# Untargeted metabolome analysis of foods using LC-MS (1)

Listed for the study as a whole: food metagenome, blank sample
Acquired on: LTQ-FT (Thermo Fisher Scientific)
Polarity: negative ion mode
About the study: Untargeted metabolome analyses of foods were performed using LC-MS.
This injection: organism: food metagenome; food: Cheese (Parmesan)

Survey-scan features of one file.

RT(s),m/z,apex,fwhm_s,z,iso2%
3012,368.311,1.2e4,19,-,-
3012,1068.065,1.1e4,16,-,-
3012,480.922,1.1e4,15,-,-
3014,517.720,5.4e4,32,-,-
3014,562.076,5.3e4,47,-,-
3014,612.650,4.7e4,30,-,-
3014,747.095,4.5e4,28,-,-
3014,677.027,4.4e4,30,-,-
3014,560.325,4.3e4,28,-,-
3014,1124.127,4.0e4,28,-,-
3014,552.466,4.0e4,18,-,-
3014,748.649,3.8e4,32,-,-
3014,1127.651,3.6e4,24,-,-
3014,394.620,3.3e4,22,-,-
3014,481.137,3.2e4,28,-,-
3014,1122.374,2.7e4,50,-,-
3014,839.172,2.7e4,28,-,-
3014,424.973,2.7e4,18,-,-
3014,460.386,2.6e4,23,-,-
3014,613.696,2.6e4,34,-,-
3014,518.840,2.5e4,32,-,-
3014,1104.898,2.4e4,15,-,-
3014,502.242,2.4e4,20,-,-
3014,615.797,2.4e4,28,-,-
3014,483.075,2.2e4,28,-,-
3014,539.600,2.2e4,22,-,-
3014,751.778,2.1e4,29,-,-
3014,1254.668,1.9e4,11,-,-
3014,518.093,1.8e4,32,-,-
3014,896.469,1.8e4,22,2,-
3014,480.494,1.7e4,30,-,-
3014,552.473,1.6e4,11,-,-
3014,564.280,1.5e4,26,-,-
3014,359.730,1.4e4,13,-,-
3014,359.735,1.4e4,26,-,-
3014,449.944,1.3e4,30,-,-
3014,215.842,1.2e4,15,-,-
3014,611.609,1.2e4,31,-,-
3014,563.396,1.2e4,17,-,-
3014,179.868,1.2e4,15,-,-
